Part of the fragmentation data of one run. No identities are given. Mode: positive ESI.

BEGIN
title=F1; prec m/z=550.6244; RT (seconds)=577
550.6258:999
547.4652:13
547.3851:9
486.9799:8
463.5226:10
447.2051:10
435.1980:8
371.0882:14
367.7879:8
361.1468:8
354.1918:8
321.1195:8
319.1894:9
319.1584:9
311.1283:8
298.3333:107
295.1411:8
295.1020:8
295.0031:11
291.1025:8
287.1356:13
285.1210:9
227.0108:8
226.9367:10
216.9031:8
209.0624:9
197.0608:8
182.0763:11
179.0450:8
177.0286:7
144.9742:8
135.0241:8
126.0372:8
125.1130:10
124.0577:8
80.9170:14
END

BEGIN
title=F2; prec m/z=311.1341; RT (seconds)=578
311.1347:999
309.1599:195
309.1246:131
293.2999:60
281.1469:56
278.3237:65
271.2141:82
268.2853:117
255.0526:81
253.1282:67
253.0774:58
251.0700:119
237.0908:56
195.0775:98
193.1762:60
193.1042:56
183.0089:58
181.0625:140
181.0309:70
156.1146:65
145.0809:56
137.0301:63
124.9964:68
123.0892:60
123.0590:56
123.0182:165
120.9630:88
111.0490:61
110.0090:89
107.9445:86
98.0292:56
97.0723:54
95.0546:68
90.9473:56
83.0567:53
82.9141:56
END

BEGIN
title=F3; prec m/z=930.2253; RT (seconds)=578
930.2296:999
927.5865:72
891.2247:107
763.6379:61
759.5484:76
661.0835:67
645.3705:58
561.0432:60
542.7877:60
533.2476:61
499.2142:61
481.2359:58
460.7815:64
449.1069:144
431.0854:57
394.2300:66
380.2016:73
375.0844:57
371.0925:168
367.1686:70
359.1625:61
348.2485:79
343.1409:73
341.0053:127
307.1490:57
303.0583:84
286.1006:61
277.0917:61
267.9862:67
255.1084:81
206.8742:69
194.1076:61
184.8851:69
123.0163:60
104.9667:58
91.0301:63
END

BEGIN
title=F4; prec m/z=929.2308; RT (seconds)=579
929.2325:999
927.7242:54
926.3273:54
926.2881:71
925.2789:74
818.2283:54
809.6821:69
613.3497:53
545.2419:44
530.9279:49
458.7531:44
450.2431:43
445.1081:51
430.0824:61
429.0865:139
416.0285:65
409.2121:62
386.1775:45
372.0893:115
371.0929:245
358.0572:63
357.0528:108
356.0654:128
355.0612:158
343.0085:108
327.1296:49
299.0508:168
298.0677:60
289.0946:52
285.0026:107
256.8082:43
251.1117:101
207.0151:97
149.0374:45
147.0393:68
93.0378:62
END

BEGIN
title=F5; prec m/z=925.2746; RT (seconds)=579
925.2785:231
891.2314:174
676.8827:146
648.5505:156
530.9161:146
519.1365:139
489.2368:164
446.1208:192
445.1137:928
430.0889:185
429.0851:462
392.8560:171
377.0838:174
372.0904:373
371.0922:846
359.0243:288
357.0654:306
356.0597:441
355.0591:999
349.1935:146
343.0075:188
341.0352:153
341.0046:370
314.1645:164
284.9965:149
281.0328:249
269.3326:203
266.9856:309
265.0241:149
223.0444:345
216.9026:146
209.0091:153
207.0191:288
206.1444:146
184.9621:146
184.8751:181
END

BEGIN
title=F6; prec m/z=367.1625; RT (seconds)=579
367.1610:999
365.1904:305
365.1374:471
348.2436:113
342.9664:110
341.0322:110
329.0886:132
327.3377:141
311.0982:116
307.1465:122
300.9861:132
299.0763:126
296.9605:207
277.1601:116
263.1873:126
258.7471:110
249.0923:110
238.1009:138
237.0993:418
233.1029:110
225.1012:157
209.0651:339
207.1198:122
201.1439:116
197.0582:122
193.0656:192
182.0696:148
181.0710:192
147.0382:116
124.9946:192
124.0600:113
124.0217:185
123.0887:141
123.0166:361
82.9138:396
80.9176:173
END

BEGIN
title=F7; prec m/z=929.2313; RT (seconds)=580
929.2300:999
927.4908:55
926.2715:36
925.2743:38
893.2613:44
883.0833:36
809.6576:32
519.1641:40
447.1305:32
446.1090:37
445.0968:50
431.0820:57
430.0754:33
429.0793:63
409.2809:42
394.7599:31
373.0948:91
372.0900:75
371.0862:67
359.0561:65
357.0638:69
356.0602:63
355.0620:184
341.0111:53
339.2172:30
297.0739:30
282.0401:46
281.0432:67
267.9829:43
266.9841:42
266.8765:32
227.0182:36
225.0268:67
224.0487:34
223.0519:40
179.0777:37
END

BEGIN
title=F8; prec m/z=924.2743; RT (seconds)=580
889.2216:182
519.1357:220
461.2534:191
455.1751:224
448.1057:199
447.1030:253
445.1078:178
430.0732:265
429.1519:182
429.0807:448
389.1153:199
388.1526:195
373.0898:282
371.0928:792
359.0218:394
356.0565:381
355.0635:999
342.0113:232
341.0171:307
299.0484:398
297.1899:174
297.0842:211
295.1426:336
284.9981:547
281.0377:469
270.9619:216
267.9908:543
266.9857:634
225.0315:328
223.0465:663
221.0734:236
209.0641:257
208.0120:178
207.0112:211
191.0107:236
149.0219:220
END

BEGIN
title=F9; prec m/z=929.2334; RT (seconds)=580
929.2248:999
925.8621:75
925.5179:66
924.9424:72
923.7270:74
892.2540:59
719.3666:71
564.3169:60
446.1143:65
445.1157:93
433.2164:59
431.0913:66
430.9064:60
374.0903:93
373.0929:175
371.0883:224
361.7667:66
356.0609:141
355.0612:86
355.0347:66
353.1446:74
341.1464:63
341.0092:89
337.1401:77
318.0972:65
309.1523:63
288.1375:60
281.0397:114
267.9865:59
266.9848:143
256.1209:80
242.8348:71
237.0892:60
226.9410:59
168.0361:59
80.9144:60
END

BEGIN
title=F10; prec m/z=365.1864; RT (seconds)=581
365.1852:999
363.2928:132
363.2422:218
363.2171:207
363.1653:346
323.9658:150
311.1873:146
311.0397:125
307.1478:203
305.1925:157
297.1027:171
295.1052:225
280.1087:146
276.1212:146
253.0876:150
251.0756:128
237.0948:382
235.1204:203
228.9852:139
226.9316:214
223.0791:171
201.1127:182
195.0412:296
193.0638:235
184.8726:143
184.0761:175
180.0192:232
177.0768:132
151.0179:132
137.1153:196
137.0359:257
123.0155:239
103.0114:125
97.0746:125
90.9513:232
80.9154:599
END

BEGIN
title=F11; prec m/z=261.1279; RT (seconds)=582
259.0768:312
235.8773:238
219.8712:192
219.0387:165
205.0239:999
204.9612:256
202.0946:394
179.0961:202
176.0038:165
161.0331:247
155.0409:357
149.1099:385
132.9626:504
129.0660:293
123.0904:467
90.9510:348
82.9157:321
END

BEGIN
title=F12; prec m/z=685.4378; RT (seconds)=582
685.4410:999
683.5619:104
683.4370:122
683.4005:100
683.3246:98
682.3553:69
648.9994:75
620.3723:77
607.4432:71
519.1503:75
518.9520:89
495.2490:73
480.3123:81
459.0797:77
450.2518:71
385.1761:120
376.2234:71
367.1682:135
351.0985:81
349.1454:89
331.1339:96
330.1503:79
329.1427:141
325.1199:83
305.1177:73
269.1139:98
265.0932:87
235.1090:93
213.0955:93
205.0224:77
200.9490:67
192.0977:104
181.0619:98
166.0313:83
165.9001:81
125.0700:69
END

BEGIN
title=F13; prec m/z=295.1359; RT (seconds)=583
295.1383:999
293.1616:341
293.1262:143
293.0814:46
276.1532:62
259.0411:56
258.9369:58
238.1218:56
237.0930:106
236.0806:35
235.1120:130
235.0406:62
231.0806:56
228.9832:64
228.9037:56
226.9275:155
206.1428:62
195.0809:132
194.0657:50
181.0596:83
178.8673:72
177.0640:54
158.9392:72
155.0826:64
145.0440:50
137.0393:66
125.0101:39
123.0543:85
123.0160:217
116.0449:72
90.9457:331
80.9154:64
END

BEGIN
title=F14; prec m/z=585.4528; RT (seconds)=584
585.4514:999
583.3037:237
516.2042:120
483.2432:120
472.2564:114
451.2299:136
431.3055:120
425.1128:157
419.1675:117
418.9809:139
403.0843:188
390.7912:130
363.1693:194
358.8048:111
343.1768:111
341.1273:142
339.1351:222
323.1496:170
301.1592:123
297.1556:120
296.1156:130
292.9624:136
286.8855:114
279.1022:123
259.0959:145
225.0963:154
223.0901:142
209.0215:108
208.8713:210
192.9872:130
182.1812:151
181.0681:204
124.0656:142
121.0379:108
82.9147:173
80.9164:123
END

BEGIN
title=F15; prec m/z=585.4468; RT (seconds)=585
585.4517:999
583.4634:93
583.3374:227
570.0185:109
539.3633:96
532.9930:109
489.2391:96
459.1671:101
417.1418:109
416.0700:166
415.1979:106
401.2946:93
383.2292:96
338.9525:112
329.1379:232
327.2307:101
325.1350:93
323.1374:96
317.1793:106
299.0397:126
295.1136:194
268.1171:106
263.0107:139
260.9282:104
252.9514:106
248.8463:98
226.9465:115
212.9986:96
191.0450:93
167.0486:93
149.0680:93
143.0227:93
134.0078:136
132.9617:191
116.0408:126
90.9472:96
END

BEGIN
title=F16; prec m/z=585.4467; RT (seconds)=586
585.4485:999
583.2989:159
582.3043:60
582.2672:38
568.2979:37
529.3923:61
516.7448:34
459.1140:35
436.1985:35
416.2791:35
352.8831:58
351.1461:40
348.9823:33
337.1301:59
321.1581:48
310.1567:36
301.0813:35
300.0898:40
295.1443:41
286.8102:35
284.9449:50
283.2462:41
255.1019:40
251.1116:35
249.1010:45
230.9478:36
225.0532:36
209.0598:103
197.1095:32
191.0491:40
181.0679:61
177.0729:35
169.0292:33
135.0923:33
80.9165:131
79.9912:41
END

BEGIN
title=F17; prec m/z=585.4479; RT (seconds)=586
585.4464:999
583.3943:47
583.3017:106
583.2642:52
543.2409:52
529.3904:98
500.9909:73
499.2482:45
463.1570:45
458.2211:39
415.1844:70
407.1561:58
400.1961:44
387.1900:45
371.0299:44
341.1813:49
331.0596:39
323.1845:52
311.1665:47
309.1262:58
281.1595:71
273.0287:50
270.1304:40
259.0840:47
249.0159:45
248.8468:49
243.0501:39
209.0551:57
203.0890:40
184.8721:41
184.0986:52
163.0499:44
151.0466:44
123.0181:48
90.9457:81
80.9163:119
END

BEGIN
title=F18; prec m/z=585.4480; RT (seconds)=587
585.4468:999
583.4302:147
583.3094:123
583.2641:341
582.8242:128
582.2710:126
553.3057:136
521.3463:109
500.2817:164
484.2953:120
458.8236:98
417.0880:120
383.1746:112
357.1371:96
353.1848:147
346.1427:106
344.1334:109
337.1941:120
329.1391:101
285.1230:96
274.9969:115
256.9611:98
251.0950:115
226.9411:106
225.0545:106
223.0766:115
216.9093:147
213.9600:101
206.0659:93
197.0877:134
181.0610:120
168.9613:96
124.0603:112
107.9423:98
82.9165:93
80.9189:221
END

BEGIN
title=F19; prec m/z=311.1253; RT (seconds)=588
309.1580:732
309.1182:999
292.1130:164
268.2765:183
255.1065:192
253.1245:225
253.0847:263
252.1193:150
251.1523:225
251.0773:310
249.1310:183
248.1627:216
240.9954:155
237.0954:460
233.0949:164
223.0858:150
221.0922:244
208.9907:155
195.0829:417
193.0636:333
191.0879:216
183.0477:249
181.0631:206
176.9986:155
163.0902:343
153.0279:239
140.8784:202
137.0349:164
135.0187:155
123.0148:164
118.9465:169
111.0558:155
107.9412:206
83.0555:502
82.9126:394
80.9162:455
END

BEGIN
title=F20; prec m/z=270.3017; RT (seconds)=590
270.3034:999
253.1665:47
252.1297:47
237.0914:29
229.0918:38
205.0308:46
195.0800:45
188.2081:33
188.0244:38
186.1999:93
185.0240:64
169.0681:46
146.0472:34
137.0306:39
136.0291:48
132.9607:33
109.0719:50
END

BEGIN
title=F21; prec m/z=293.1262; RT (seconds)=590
293.1230:999
291.2631:57
291.1787:71
291.1388:74
289.7947:101
274.1575:82
266.1580:93
252.2778:139
248.1616:158
237.0948:308
236.0861:93
235.1133:153
235.0788:98
233.0695:66
232.1245:82
226.9319:139
205.1019:85
180.0129:109
178.9604:109
177.0737:87
168.0253:57
158.9458:267
156.9653:49
154.8873:128
147.0599:131
124.0599:106
123.0183:109
122.0700:74
102.9821:63
93.0409:96
90.9486:248
83.0551:101
END

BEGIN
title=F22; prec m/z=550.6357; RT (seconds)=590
548.6258:90
548.3718:109
547.3613:130
547.2834:118
529.3035:134
507.9939:93
495.2023:99
467.2177:106
451.2058:102
436.8887:111
407.2061:95
367.2029:97
345.0254:90
342.9483:111
339.2216:97
321.1248:132
307.2578:99
299.3435:310
298.3341:999
296.3226:136
293.1320:113
275.0423:99
267.1064:201
261.1321:148
258.8011:90
254.2780:97
215.1091:95
184.8678:130
181.0676:99
175.0479:123
163.0589:176
134.9848:116
123.0145:136
90.9523:106
82.9148:164
END

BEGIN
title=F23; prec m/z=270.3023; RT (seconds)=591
270.3014:999
254.1327:94
233.0638:51
232.0741:51
230.1232:51
227.0471:39
214.0965:57
213.0211:25
211.1377:51
211.0805:55
205.0264:60
200.8404:52
186.2019:271
181.0678:60
156.9201:29
155.0777:62
141.9529:54
140.9990:55
139.0542:52
134.0150:31
102.1008:72
97.0356:54
90.9490:69
83.0541:128
END

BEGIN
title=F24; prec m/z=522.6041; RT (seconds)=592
520.4858:322
520.3718:403
519.4410:346
467.2532:588
461.3717:330
455.2324:636
455.1912:322
454.9464:322
441.1582:322
404.3152:322
397.1826:395
384.9478:459
366.1920:371
365.1699:338
354.8440:330
353.1635:322
353.1195:628
323.1384:741
317.0932:322
307.1017:572
277.1285:338
274.1338:354
270.3012:532
267.1004:564
259.0920:387
251.1105:346
226.9310:830
221.0964:500
217.9048:330
193.0603:435
181.0620:628
136.0389:314
123.0166:999
102.9888:314
90.9463:612
80.9140:676
END

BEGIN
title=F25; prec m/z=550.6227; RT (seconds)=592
550.6263:999
548.5995:16
548.3605:12
547.2629:12
532.3956:9
519.3508:9
512.3375:9
415.1884:15
412.8485:11
407.1139:10
395.1563:8
391.1643:8
384.9249:9
373.0833:8
323.1360:9
307.0976:9
304.0984:8
299.3370:22
298.3336:99
295.1403:14
283.0729:9
278.9773:9
255.1044:11
251.1098:9
245.0742:9
237.1038:11
233.0205:9
227.9408:10
226.9367:15
211.0791:9
193.0659:13
159.0170:9
152.0556:10
140.8836:8
123.0145:19
80.9174:19
END

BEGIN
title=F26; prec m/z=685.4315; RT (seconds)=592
685.4349:999
683.4483:159
683.3151:125
682.3260:63
647.4279:72
644.1393:61
619.1680:92
547.0894:61
506.3471:66
499.0659:58
493.2222:72
484.9839:70
425.2417:61
409.1949:113
397.1815:64
371.2391:63
357.1965:60
337.1494:60
323.1511:61
321.1559:81
305.1243:57
293.1113:69
243.1669:58
225.0849:60
218.0681:55
213.1203:57
206.9850:55
193.0690:69
191.0088:57
158.9414:93
140.0567:57
132.9626:67
129.0432:64
125.1082:75
123.0169:151
79.9916:60
END

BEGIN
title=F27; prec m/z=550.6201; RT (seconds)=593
550.6260:999
548.5886:9
547.3669:17
547.2748:13
515.2199:9
510.9902:9
503.2359:10
495.2367:9
437.3248:9
413.1656:9
393.2945:11
386.1791:9
379.1320:11
349.1536:9
333.1937:9
323.1461:15
315.1758:10
299.3380:68
298.3345:103
297.1218:12
279.1034:9
277.1271:17
269.1263:9
251.0703:10
249.1676:9
216.9023:12
192.0554:8
157.0399:9
155.0394:10
140.0461:8
139.0480:11
132.9634:9
124.0575:10
123.0187:12
121.0377:11
80.9179:14
END

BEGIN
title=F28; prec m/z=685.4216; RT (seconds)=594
683.3502:999
619.5198:435
616.4830:630
571.5043:521
541.4929:402
515.8632:456
510.2298:467
496.2810:435
489.0490:402
487.1822:413
477.1767:478
471.2298:456
443.2167:445
409.1786:478
383.1661:435
381.1835:750
369.1465:673
366.1667:489
339.1677:500
331.1111:521
329.1641:565
321.2038:435
321.1554:435
315.1814:380
267.1010:554
261.0505:413
237.0983:445
219.0781:413
215.0304:478
207.0828:478
205.1083:402
191.0163:521
190.9102:391
184.8709:608
158.9480:456
90.9468:641
END

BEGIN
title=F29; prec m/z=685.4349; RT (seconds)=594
685.4428:999
683.6232:50
683.5486:50
683.2525:40
647.3585:45
625.3229:41
616.9752:40
596.9391:41
566.2275:48
497.2212:43
429.2487:48
428.3443:37
393.1049:38
379.2224:65
367.1998:45
367.1609:43
350.2254:38
339.1599:73
315.1132:54
310.1183:47
297.1127:43
269.1243:38
241.0240:40
229.0232:42
207.9951:51
205.0271:45
198.0001:43
196.9608:38
193.0608:79
185.0257:48
179.0476:54
165.0310:63
118.0674:68
107.9401:38
106.9333:36
90.9501:63
END

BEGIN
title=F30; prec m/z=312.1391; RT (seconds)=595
312.1395:925
310.2802:832
310.1598:527
310.1148:796
272.0399:278
271.0748:361
259.1585:259
253.1301:398
253.0981:278
253.0603:342
243.9388:351
237.0903:240
236.1862:351
235.1162:315
226.9349:268
219.0932:472
217.0667:324
209.0632:240
197.0560:388
195.0806:305
195.0441:324
191.0074:629
182.0697:240
177.0635:259
164.0568:305
157.8932:296
154.1419:324
137.0338:999
133.9597:203
123.0164:287
116.0272:287
98.0383:315
97.0688:213
95.0198:213
80.9158:925
79.9912:203
END

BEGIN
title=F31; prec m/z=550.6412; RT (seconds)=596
522.8538:76
510.9333:88
504.9312:80
494.2259:86
494.0057:72
487.3358:76
479.1537:74
391.2486:74
389.1790:78
384.8904:76
382.9738:99
372.9605:70
353.3270:72
340.9856:84
336.1443:93
320.1864:84
309.1223:70
308.1161:93
299.3354:173
298.3354:999
297.3250:70
296.3177:138
291.0396:78
277.1373:72
241.1013:121
237.0941:97
225.1045:127
223.0760:103
216.9059:78
201.0760:84
195.0751:82
151.1164:76
126.9483:78
123.0140:115
121.0375:105
80.9176:130
END

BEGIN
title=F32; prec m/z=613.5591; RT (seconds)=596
613.5499:999
611.4594:109
611.3619:148
611.3118:132
611.2864:114
610.3420:498
610.3021:273
487.0049:135
444.9377:125
412.8454:127
407.2303:127
394.1821:122
381.1472:111
379.1091:111
369.1780:188
353.1148:143
343.1137:125
327.1276:159
323.0096:106
316.8521:154
311.1311:146
297.2286:119
267.1034:111
255.0472:130
251.1487:135
234.0508:119
216.9091:138
210.8751:117
182.0660:101
181.0697:228
158.9401:103
138.8794:119
133.0405:109
126.9488:103
80.9202:185
76.9689:154
END

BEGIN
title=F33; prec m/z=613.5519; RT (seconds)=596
613.5474:999
611.3329:192
611.2883:175
610.3439:305
608.3082:159
573.3815:138
500.9830:100
499.1317:100
485.1613:100
479.3313:143
450.1320:111
407.2285:138
387.9479:108
387.2367:184
359.1413:108
351.9199:105
334.1623:100
311.1815:108
310.9024:119
301.0482:143
295.1354:130
281.2844:100
280.9931:181
255.1050:113
239.0724:200
237.0969:162
229.0618:219
221.0965:192
219.1137:111
203.0896:103
198.0970:132
197.0676:105
193.0649:119
191.0085:165
151.0554:97
123.0164:103
END

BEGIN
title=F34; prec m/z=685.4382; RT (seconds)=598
685.4380:999
683.3585:7
END

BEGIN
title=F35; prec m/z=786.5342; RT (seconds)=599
784.6265:81
784.0051:81
783.3896:98
664.4741:116
663.4548:205
656.0353:91
643.6228:67
607.3889:118
586.5017:66
552.3264:91
551.3254:304
512.2537:67
507.0711:81
495.2599:101
494.1629:69
471.2957:92
462.0716:67
400.9230:66
371.1111:64
352.8847:86
333.1899:67
328.0718:66
324.9873:66
319.9985:81
319.1418:69
284.9274:66
258.9330:66
229.0594:69
201.0293:67
191.9861:82
172.0089:66
124.0609:999
123.0695:67
122.0696:949
121.0414:81
115.9344:74
END

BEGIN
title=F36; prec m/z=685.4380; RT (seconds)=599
685.4372:999
END

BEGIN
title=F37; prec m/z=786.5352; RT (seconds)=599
783.7001:51
782.6508:57
772.9168:48
696.4199:51
668.6588:51
665.4645:66
664.4860:55
664.4427:51
663.5714:51
663.4526:431
607.3888:95
551.3199:144
513.0016:49
511.0646:57
497.2701:69
496.2688:53
495.2692:300
469.1997:55
466.2545:56
449.2583:50
439.1966:217
363.1813:68
319.1363:57
301.0575:53
276.1576:59
238.7347:47
233.0256:64
221.0621:47
208.8719:49
183.0451:49
181.0632:58
125.0631:90
125.0155:52
124.0625:999
123.0721:151
122.0707:776
END

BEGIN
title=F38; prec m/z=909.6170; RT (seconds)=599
907.8480:37
907.7902:47
906.4727:54
905.7510:56
873.9916:35
838.8623:40
793.3436:35
689.5869:37
687.4422:51
686.4448:58
685.4338:84
642.8727:36
623.3298:38
587.4835:48
525.8014:35
395.0012:37
389.1860:37
371.1584:34
365.1567:48
356.0101:45
355.1303:37
350.8122:34
336.1786:36
261.1335:36
248.1473:117
247.1519:999
246.7853:39
245.0845:62
239.1217:45
216.9105:36
195.0838:36
194.9787:43
170.9455:35
165.0969:67
125.0629:35
124.0622:507
END

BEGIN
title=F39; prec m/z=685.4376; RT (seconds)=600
685.4379:999
END

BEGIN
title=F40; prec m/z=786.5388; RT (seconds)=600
786.5360:32
665.4665:31
664.4623:126
663.4550:287
608.3997:68
607.3956:140
552.3423:30
551.3308:166
496.2651:56
495.2604:179
439.1936:66
383.1324:84
327.0701:103
253.1277:31
251.0296:33
238.9969:34
126.0452:38
125.0597:41
124.0610:999
123.0779:45
122.0711:626
END

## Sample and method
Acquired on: maXis
Run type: blank
Title: 20200205 FecalKit LCMS Evaluation
Tags: fecal, swabs
